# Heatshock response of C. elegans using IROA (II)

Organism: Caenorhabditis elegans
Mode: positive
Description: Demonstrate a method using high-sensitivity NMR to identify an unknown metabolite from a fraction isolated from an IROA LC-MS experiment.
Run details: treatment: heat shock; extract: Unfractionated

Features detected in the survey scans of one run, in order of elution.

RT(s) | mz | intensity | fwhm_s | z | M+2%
73 | 403.1947 | 1.8e6 | 3 | - | -
73 | 101.0598 | 1.7e6 | 4 | - | -
73 | 131.1180 | 9.7e6 | 1 | - | -
73 | 134.1367 | 3.0e6 | 2 | - | -
74 | 221.0727 | 4.6e6 | 4 | - | -
74 | 118.1048 | 3.6e6 | 1 | - | -
74 | 138.0947 | 2.6e6 | 2 | - | -
74 | 92.0617 | 5.4e6 | 20 | - | -
74 | 198.0606 | 2.9e6 | 4 | - | -
74 | 205.0824 | 1.7e6 | 2 | - | -
74 | 139.1535 | 1.6e6 | 3 | - | -
75 | 138.1502 | 5.3e6 | 3 | - | -
75 | 140.1569 | 3.1e6 | 4 | - | -
75 | 335.0638 | 3.0e6 | 4 | - | -
75 | 120.1115 | 2.8e6 | 3 | - | -
75 | 117.1014 | 1.8e6 | 4 | - | -
75 | 336.0673 | 1.7e6 | 4 | - | -
75 | 118.1047 | 5.4e6 | 3 | - | -
75 | 134.0812 | 5.4e6 | 3 | - | -
75 | 134.1367 | 4.4e6 | 2 | - | -
75 | 129.0756 | 4.1e6 | 2 | - | -
75 | 136.1435 | 3.9e6 | 3 | - | -
75 | 346.1008 | 1.8e6 | 4 | - | -
75 | 345.0973 | 1.7e6 | 4 | - | -
75 | 133.1246 | 1.7e7 | 3 | - | -
75 | 137.1381 | 1.6e7 | 4 | - | -
75 | 132.1213 | 1.3e7 | 3 | - | -
75 | 136.1347 | 8.7e6 | 4 | - | -
75 | 134.1280 | 8.7e6 | 4 | - | -
75 | 116.0981 | 3.9e6 | 4 | - | -
75 | 138.0946 | 3.6e6 | 3 | - | -
75 | 115.0947 | 3.1e6 | 4 | - | -
75 | 119.1082 | 2.1e6 | 3 | - | -
76 | 123.0553 | 6.0e6 | 5 | - | -
76 | 134.0908 | 4.8e6 | 74 | - | -
76 | 124.0587 | 1.8e6 | 5 | - | -
76 | 118.1226 | 1.4e7 | 4 | 1 | -
77 | 192.0326 | 2.5e6 | 4 | - | -
77 | 132.1101 | 1.6e6 | 3 | - | -
77 | 195.0428 | 3.8e6 | 4 | 1 | 25
77 | 160.0209 | 1.8e6 | 6 | - | -
77 | 233.1244 | 1.3e7 | 4 | - | -
77 | 240.1479 | 6.2e6 | 4 | - | -
77 | 157.0108 | 5.1e6 | 6 | - | -
77 | 161.0242 | 2.6e6 | 6 | - | -
77 | 158.0142 | 1.7e6 | 6 | - | -
78 | 241.1512 | 9.6e6 | 4 | - | -
78 | 239.1446 | 2.9e6 | 4 | - | -
78 | 234.1278 | 5.4e6 | 4 | 1 | -
79 | 159.1129 | 2.4e6 | 3 | - | -
79 | 129.1023 | 6.9e6 | 3 | - | -
79 | 152.0739 | 2.5e6 | 9 | - | -
79 | 106.0500 | 2.1e6 | 5 | - | -
79 | 130.1057 | 2.1e6 | 3 | 1 | -
79 | 214.0645 | 1.8e6 | 3 | - | -
79 | 134.1192 | 1.8e6 | 3 | - | -
79 | 109.0600 | 1.6e6 | 5 | - | -
80 | 135.1224 | 5.0e6 | 3 | - | -
80 | 151.0705 | 1.9e6 | 7 | - | -
80 | 135.1016 | 1.2e7 | 29 | - | -
80 | 204.0988 | 2.6e6 | 4 | - | -
80 | 132.1101 | 2.3e6 | 8 | - | -
80 | 153.1249 | 1.7e6 | 9 | 1 | -
81 | 196.0718 | 3.9e6 | 4 | - | -
81 | 143.0816 | 3.9e6 | 5 | 1 | 20
81 | 203.1139 | 2.1e6 | 4 | - | -
81 | 131.1009 | 1.9e6 | 13 | - | -
81 | 203.0953 | 1.7e6 | 4 | - | -
81 | 197.0752 | 1.6e6 | 4 | - | -
81 | 204.1171 | 1.7e6 | 4 | - | -
82 | 148.0984 | 3.6e6 | 4 | 1 | -
82 | 148.1081 | 3.2e6 | 9 | 1 | -
82 | 144.0850 | 3.2e6 | 5 | - | -
82 | 149.1018 | 2.0e6 | 4 | - | -
82 | 76.0943 | 1.4e7 | 1 | - | -
82 | 130.0976 | 6.8e6 | 14 | - | -
82 | 135.1143 | 3.7e6 | 15 | - | -
82 | 174.0874 | 2.3e6 | 3 | - | -
82 | 85.0589 | 1.7e6 | 3 | - | -
82 | 229.1183 | 5.5e6 | 7 | - | -
82 | 239.1518 | 2.8e6 | 7 | - | -
82 | 238.1484 | 1.9e6 | 7 | - | -
83 | 165.0950 | 3.4e6 | 3 | - | -
83 | 170.1117 | 2.2e6 | 3 | - | -
84 | 162.0761 | 8.7e6 | 4 | - | -
84 | 145.0850 | 3.9e6 | 4 | - | -
84 | 166.0896 | 3.5e6 | 3 | - | -
84 | 163.0794 | 2.7e6 | 4 | - | -
84 | 165.0862 | 1.7e6 | 3 | - | -
84 | 140.0682 | 4.3e6 | 5 | - | -
84 | 74.0875 | 2.8e6 | 4 | - | -
84 | 144.0656 | 2.2e6 | 4 | - | -
84 | 75.0909 | 1.5e7 | 4 | - | -
84 | 73.0842 | 9.7e6 | 4 | - | -
85 | 233.0422 | 1.7e6 | 3 | - | -
85 | 217.0683 | 1.5e7 | 3 | - | -
85 | 223.0883 | 7.5e6 | 3 | - | -
85 | 222.0850 | 5.9e6 | 3 | - | -
85 | 218.1331 | 5.9e6 | 4 | - | -
85 | 218.0716 | 4.6e6 | 3 | 1 | -
85 | 230.1216 | 2.8e6 | 7 | - | -
85 | 221.0817 | 2.6e6 | 3 | - | -
85 | 217.1297 | 4.3e6 | 3 | - | -
85 | 180.0867 | 2.0e6 | 4 | - | -
85 | 216.1264 | 2.0e6 | 4 | - | -
85 | 125.1073 | 1.7e6 | 4 | - | -
86 | 212.1129 | 1.1e7 | 3 | - | -
86 | 213.1162 | 3.5e6 | 3 | - | -
86 | 173.0785 | 1.1e7 | 1 | - | -
86 | 325.0431 | 2.8e6 | 3 | - | -
86 | 145.0496 | 2.3e6 | 4 | - | -
86 | 277.1030 | 1.8e6 | 5 | - | -
86 | 221.1331 | 1.1e7 | 3 | 1 | -
86 | 220.1298 | 7.2e6 | 3 | - | -
86 | 219.1265 | 2.9e6 | 3 | - | -
87 | 212.1031 | 1.2e7 | 3 | - | -
87 | 213.1062 | 5.5e6 | 3 | 1 | 8
87 | 173.0785 | 1.9e7 | 2 | - | -
87 | 115.0755 | 1.2e7 | 3 | - | -
87 | 179.0986 | 9.1e6 | 3 | - | -
87 | 178.0953 | 6.4e6 | 3 | - | -
87 | 174.0819 | 5.5e6 | 3 | - | -
87 | 151.0965 | 3.9e6 | 3 | - | -
87 | 116.0788 | 3.6e6 | 3 | - | -
87 | 177.0919 | 3.3e6 | 3 | - | -
87 | 133.0859 | 2.1e6 | 3 | - | -
87 | 157.1167 | 2.0e6 | 3 | - | -
87 | 176.0886 | 1.9e6 | 3 | - | -
89 | 130.0864 | 1.2e7 | 3 | - | -
89 | 136.1065 | 8.1e6 | 3 | - | -
89 | 131.0897 | 3.6e6 | 3 | - | -
89 | 219.0976 | 9.0e6 | 4 | - | -
89 | 224.1143 | 5.8e6 | 4 | - | -
89 | 222.1076 | 4.6e6 | 4 | - | -
89 | 133.0609 | 4.5e6 | 3 | - | -
89 | 155.0427 | 4.3e6 | 3 | - | -
89 | 220.1009 | 4.2e6 | 4 | - | -
89 | 115.0503 | 3.8e6 | 3 | - | -
89 | 223.1109 | 3.7e6 | 4 | - | -
89 | 137.0742 | 3.1e6 | 3 | - | -
89 | 159.0562 | 2.7e6 | 3 | - | -
89 | 119.0637 | 2.4e6 | 4 | - | -
89 | 221.1043 | 2.4e6 | 4 | - | -
89 | 227.1243 | 2.1e6 | 4 | - | -
89 | 225.1176 | 2.0e6 | 4 | - | -
89 | 226.1210 | 1.9e6 | 4 | - | -
91 | 100.0757 | 1.3e7 | 18 | - | -
91 | 124.0394 | 7.0e6 | 3 | - | -
92 | 106.0774 | 1.7e6 | 5 | - | -
93 | 104.0707 | 4.2e6 | 5 | - | -
93 | 108.0841 | 2.5e6 | 5 | - | -
94 | 124.0394 | 1.1e7 | 4 | - | -
94 | 155.0942 | 9.5e6 | 4 | - | -
94 | 151.0809 | 8.3e6 | 4 | 1 | 6
94 | 130.0596 | 6.0e6 | 6 | - | -
94 | 125.0428 | 3.3e6 | 6 | 1 | -
94 | 129.0563 | 2.1e6 | 5 | - | -
94 | 154.0909 | 1.7e6 | 4 | - | -
94 | 192.1596 | 2.1e6 | 4 | - | -
96 | 174.9915 | 5.7e6 | 6 | 1 | 16
96 | 190.9638 | 2.6e6 | 6 | 1 | 16
96 | 193.0021 | 2.3e6 | 6 | - | -
96 | 178.0015 | 2.0e6 | 6 | - | -
96 | 194.1491 | 1.9e6 | 5 | - | -
96 | 133.1132 | 3.5e6 | 1 | - | -
96 | 114.0994 | 1.9e6 | 1 | - | -
97 | 195.1436 | 1.4e7 | 5 | - | -
97 | 191.1302 | 1.0e7 | 5 | 1 | -
97 | 211.1054 | 3.9e6 | 5 | - | -
97 | 192.1423 | 2.6e6 | 4 | - | -
97 | 219.1322 | 2.2e6 | 5 | - | -
97 | 198.1624 | 2.0e6 | 5 | - | -
97 | 194.1403 | 4.2e6 | 5 | - | -
97 | 133.0876 | 1.7e6 | 56 | - | -
98 | 137.1269 | 1.3e7 | 4 | - | -
98 | 114.0996 | 4.1e6 | 3 | - | -
98 | 119.1163 | 2.3e6 | 4 | - | -
98 | 72.0777 | 1.6e6 | 2 | - | -
98 | 128.0706 | 7.3e6 | 32 | - | -
98 | 133.1133 | 5.3e6 | 3 | 1 | 23
98 | 136.1235 | 4.4e6 | 3 | - | -
98 | 193.1369 | 2.3e6 | 4 | - | -
98 | 136.1206 | 6.2e6 | 4 | - | -
98 | 113.0932 | 1.8e6 | 4 | - | -
99 | 131.1011 | 1.5e7 | 4 | 1 | 22
99 | 134.1110 | 1.1e7 | 4 | 1 | 4
99 | 112.0870 | 1.0e7 | 4 | - | -
99 | 117.1038 | 7.0e6 | 4 | - | -
99 | 70.0653 | 3.8e6 | 4 | - | -
99 | 74.0786 | 3.6e6 | 4 | - | -
99 | 113.0903 | 2.8e6 | 4 | - | -
99 | 116.1004 | 2.3e6 | 4 | 1 | -
99 | 129.0739 | 2.1e6 | 27 | - | -
100 | 140.0752 | 1.3e7 | 1 | - | -
100 | 159.1128 | 2.2e6 | 3 | - | -
100 | 163.1262 | 1.6e6 | 3 | - | -
101 | 392.0966 | 2.6e6 | 4 | - | -
101 | 393.1000 | 1.7e6 | 5 | 1 | -
101 | 142.0756 | 1.7e6 | 3 | - | -
101 | 147.0958 | 3.4e6 | 3 | 1 | 22
101 | 146.0924 | 1.4e7 | 3 | 1 | 3
101 | 100.0757 | 1.3e7 | 12 | - | -
101 | 151.1093 | 6.7e6 | 3 | - | -
101 | 150.1059 | 2.4e6 | 3 | - | -
102 | 118.1227 | 3.9e6 | 61 | - | -
102 | 113.0346 | 2.9e6 | 5 | - | -
102 | 179.0554 | 1.2e7 | 4 | - | -
102 | 117.0480 | 2.1e6 | 4 | - | -
102 | 335.1215 | 1.7e6 | 4 | - | -
103 | 192.1595 | 5.1e6 | 3 | 1 | -
103 | 308.1228 | 2.2e6 | 3 | 1 | -
103 | 158.0704 | 2.1e6 | 3 | - | -
103 | 330.1047 | 3.9e6 | 3 | 1 | -
103 | 195.0294 | 3.8e6 | 5 | - | -
104 | 204.1231 | 1.9e7 | 4 | - | -
104 | 212.1499 | 1.8e7 | 4 | - | -
104 | 174.0387 | 1.2e7 | 4 | - | -
104 | 205.1264 | 8.7e6 | 4 | - | -
104 | 211.1465 | 8.4e6 | 4 | - | -
104 | 190.0126 | 3.9e6 | 5 | - | -
104 | 178.0521 | 3.7e6 | 4 | - | -
104 | 175.0420 | 3.2e6 | 4 | 1 | 19
104 | 210.1432 | 3.0e6 | 4 | - | -
104 | 217.1185 | 2.9e6 | 4 | - | -
104 | 224.1418 | 1.8e6 | 4 | - | -
104 | 325.0880 | 1.7e6 | 3 | - | -
104 | 206.1299 | 2.6e6 | 4 | - | -
104 | 126.0458 | 1.9e6 | 1 | - | -
104 | 133.0318 | 1.0e7 | 3 | - | -
105 | 138.0486 | 1.2e7 | 4 | - | -
105 | 108.0663 | 6.4e6 | 3 | - | -
105 | 104.0529 | 4.9e6 | 3 | - | -
105 | 220.1483 | 4.6e6 | 4 | - | -
105 | 222.1550 | 3.5e6 | 4 | - | -
105 | 134.0352 | 3.3e6 | 3 | 1 | -
105 | 226.1685 | 3.2e6 | 3 | - | -
105 | 151.0618 | 1.6e7 | 4 | 1 | -
105 | 127.0494 | 5.8e6 | 1 | - | -
105 | 153.0684 | 5.3e6 | 3 | - | -
105 | 137.0453 | 4.0e6 | 4 | - | -
105 | 221.1519 | 2.5e6 | 4 | - | -
105 | 120.9809 | 2.2e6 | 36 | - | -
105 | 224.1530 | 1.4e7 | 4 | - | -
105 | 223.1496 | 1.4e7 | 4 | - | -
105 | 219.1363 | 1.2e7 | 4 | 1 | 13
105 | 222.1463 | 4.9e6 | 4 | - | -
105 | 177.0572 | 1.9e6 | 3 | - | -
105 | 107.0630 | 1.8e6 | 4 | - | -
105 | 172.0403 | 1.7e6 | 3 | - | -
106 | 218.1329 | 1.9e7 | 4 | - | -
106 | 200.9724 | 1.7e6 | 40 | - | -
107 | 118.9427 | 5.7e6 | 39 | - | -
107 | 128.0707 | 5.6e6 | 13 | - | -
107 | 84.9597 | 3.8e6 | 35 | - | -
107 | 187.1442 | 1.6e6 | 4 | - | -
107 | 291.1050 | 1.7e6 | 3 | - | -
108 | 129.1023 | 2.8e6 | 3 | - | -
108 | 138.1219 | 1.7e7 | 3 | - | -
108 | 133.0965 | 1.0e7 | 1 | - | -
108 | 137.1185 | 6.2e6 | 3 | - | -
108 | 136.1152 | 2.4e6 | 3 | - | -
109 | 134.1084 | 9.1e6 | 3 | - | -
109 | 338.1434 | 3.2e6 | 4 | - | -
109 | 289.1506 | 7.3e6 | 4 | - | -
109 | 298.1808 | 2.8e6 | 4 | - | -
109 | 299.1841 | 4.1e6 | 4 | - | -
109 | 290.1540 | 4.1e6 | 4 | 1 | -
109 | 300.1875 | 3.6e6 | 4 | - | -
109 | 70.0652 | 2.4e6 | 4 | - | -
109 | 297.1774 | 1.6e6 | 4 | - | -
110 | 132.0930 | 1.5e7 | 4 | - | -
110 | 74.0786 | 2.5e6 | 4 | - | -
111 | 316.1617 | 2.0e6 | 4 | - | -
111 | 221.1332 | 7.4e6 | 4 | - | -
112 | 212.1030 | 7.2e6 | 4 | - | -
112 | 220.1298 | 4.0e6 | 4 | - | -
112 | 213.1063 | 3.4e6 | 4 | 1 | 8
112 | 133.1157 | 2.7e6 | 4 | - | -
112 | 131.1089 | 2.0e6 | 3 | - | -
113 | 212.1692 | 1.2e7 | 4 | - | -
113 | 211.1659 | 8.2e6 | 4 | - | -
113 | 205.1458 | 3.8e6 | 4 | - | -
113 | 209.1592 | 2.8e6 | 4 | - | -
113 | 204.1425 | 9.2e6 | 4 | - | -
113 | 131.0340 | 6.9e6 | 5 | - | -
113 | 210.1625 | 4.7e6 | 4 | - | -
113 | 136.0507 | 4.0e6 | 5 | - | -
113 | 135.0474 | 2.2e6 | 5 | - | -
113 | 132.0373 | 1.7e6 | 5 | - | -
114 | 171.0264 | 7.4e6 | 5 | - | -
114 | 176.0432 | 4.4e6 | 5 | - | -
114 | 175.0399 | 2.5e6 | 5 | - | -
114 | 172.0298 | 2.1e6 | 5 | - | -
114 | 104.1085 | 5.4e6 | 4 | 1 | -
115 | 103.1051 | 1.1e7 | 4 | 1 | 5
115 | 99.0917 | 8.4e6 | 4 | 1 | 24
115 | 100.0951 | 7.5e6 | 4 | 1 | -
115 | 102.1018 | 3.0e6 | 4 | 1 | -
115 | 206.1142 | 2.3e6 | 6 | - | -
115 | 338.1823 | 2.2e6 | 4 | - | -
116 | 141.0786 | 5.0e6 | 4 | - | -
116 | 198.0874 | 2.5e6 | 6 | - | -
116 | 184.0734 | 2.0e6 | 3 | 1 | -
116 | 356.0971 | 1.6e7 | 3 | - | -
116 | 355.0938 | 7.8e6 | 3 | - | -
116 | 354.0905 | 4.4e6 | 3 | - | -
116 | 353.0871 | 3.3e6 | 3 | - | -
116 | 258.1101 | 3.0e6 | 4 | - | -
116 | 380.0858 | 1.7e6 | 5 | - | -
116 | 705.1674 | 1.9e6 | 3 | 1 | 19
117 | 136.0618 | 5.6e6 | 4 | - | -
117 | 266.1369 | 1.7e6 | 4 | - | -
117 | 150.1504 | 1.7e7 | 4 | - | -
117 | 370.0522 | 2.3e6 | 5 | - | -
117 | 147.1403 | 7.4e6 | 4 | - | -
117 | 152.1570 | 9.8e6 | 4 | - | -
117 | 146.1369 | 8.6e6 | 4 | - | -
117 | 151.1537 | 6.4e6 | 4 | - | -
118 | 141.0659 | 2.9e6 | 4 | 1 | -
118 | 146.0828 | 2.5e6 | 3 | - | -
118 | 143.0316 | 1.9e6 | 3 | - | -
118 | 149.1470 | 1.1e7 | 4 | - | -
118 | 148.1436 | 7.3e6 | 4 | - | -
118 | 128.1071 | 1.8e6 | 4 | - | -
119 | 143.0637 | 3.0e6 | 4 | - | -
120 | 182.9852 | 2.5e6 | 22 | - | -
120 | 157.0835 | 1.7e6 | 51 | - | -
120 | 128.0720 | 1.3e7 | 3 | - | -
120 | 130.0818 | 1.2e7 | 3 | - | -
120 | 129.0779 | 4.3e6 | 3 | - | -
120 | 127.0688 | 3.0e6 | 3 | - | -
120 | 184.9857 | 1.7e6 | 83 | - | -
121 | 124.0615 | 1.2e7 | 3 | 1 | 9
121 | 125.9863 | 4.5e6 | 44 | - | -
121 | 125.0650 | 4.0e6 | 3 | 1 | 7
121 | 141.9587 | 1.5e7 | 86 | - | -
121 | 124.0589 | 1.1e7 | 2 | 1 | 10
121 | 159.9692 | 8.9e6 | 54 | 1 | -
121 | 79.0179 | 2.8e6 | 16 | - | -
122 | 100.0757 | 1.5e7 | 30 | - | -
122 | 196.1809 | 2.5e6 | 4 | - | -
122 | 203.2044 | 1.9e6 | 4 | - | -
125 | 129.0756 | 1.8e6 | 3 | - | -
126 | 172.1332 | 5.8e6 | 4 | 1 | -
127 | 150.0885 | 5.6e6 | 5 | 1 | -
128 | 88.0757 | 6.4e6 | 54 | - | -
128 | 149.0823 | 6.0e6 | 5 | - | -
131 | 202.1372 | 1.9e6 | 4 | - | -
131 | 203.1405 | 1.8e6 | 4 | 1 | 11
131 | 174.0525 | 1.8e7 | 3 | - | -
131 | 107.0703 | 1.6e7 | 4 | 1 | -
131 | 124.0969 | 9.0e6 | 4 | 1 | -
131 | 247.1401 | 4.6e6 | 4 | - | -
131 | 170.0390 | 4.5e6 | 4 | 1 | 17
131 | 89.0597 | 4.3e6 | 4 | 1 | -
131 | 248.1434 | 2.1e6 | 4 | 1 | 14
131 | 198.1237 | 2.0e6 | 3 | - | -
131 | 256.1702 | 2.0e6 | 4 | - | -
132 | 169.0357 | 1.6e7 | 4 | - | -
132 | 173.0491 | 5.6e6 | 3 | - | -
133 | 384.1569 | 2.2e6 | 4 | - | -
133 | 383.1535 | 2.2e6 | 4 | - | -
133 | 371.1132 | 1.8e6 | 4 | - | -
136 | 134.0633 | 1.9e7 | 8 | - | -
136 | 133.0600 | 8.5e6 | 8 | - | -
136 | 132.0566 | 3.9e6 | 8 | - | -
136 | 229.9747 | 2.0e6 | 8 | 1 | 10
136 | 131.0533 | 1.2e7 | 8 | - | -
136 | 152.0319 | 6.2e6 | 6 | - | -
136 | 157.0487 | 3.5e6 | 5 | - | -
136 | 156.0452 | 1.9e6 | 5 | - | -
137 | 84.0445 | 2.1e6 | 9 | - | -
138 | 120.0656 | 1.8e6 | 7 | - | -
138 | 162.0761 | 2.8e6 | 6 | - | -
139 | 261.0945 | 4.0e6 | 5 | - | -
139 | 269.1212 | 1.7e6 | 4 | - | -
139 | 270.1246 | 1.7e6 | 5 | - | -
140 | 262.0978 | 1.7e6 | 5 | 1 | -
140 | 295.1486 | 5.8e6 | 4 | - | -
140 | 308.1918 | 4.9e6 | 4 | 1 | -
140 | 307.1884 | 4.5e6 | 4 | - | -
140 | 306.1850 | 2.4e6 | 4 | - | -
140 | 142.0626 | 1.9e7 | 4 | - | -
140 | 294.1447 | 6.8e6 | 4 | - | -
140 | 138.0492 | 5.9e6 | 4 | 1 | 16
140 | 141.0593 | 5.9e6 | 4 | - | -
140 | 164.0445 | 3.0e6 | 4 | - | -
141 | 159.0278 | 3.7e6 | 4 | - | -
141 | 298.1615 | 3.2e6 | 5 | - | -
141 | 296.1538 | 2.4e6 | 5 | - | -
141 | 157.0972 | 2.8e6 | 4 | 1 | 19
141 | 158.1006 | 2.4e6 | 4 | 1 | -
141 | 163.1173 | 1.9e6 | 5 | - | -
142 | 290.1346 | 1.4e7 | 5 | - | -
142 | 300.1682 | 7.8e6 | 5 | - | -
142 | 291.1380 | 7.1e6 | 5 | 1 | -
142 | 301.1715 | 7.1e6 | 5 | - | -
142 | 299.1648 | 5.6e6 | 5 | - | -
142 | 297.1582 | 2.0e6 | 5 | - | -
142 | 87.0441 | 3.2e6 | 5 | 1 | -
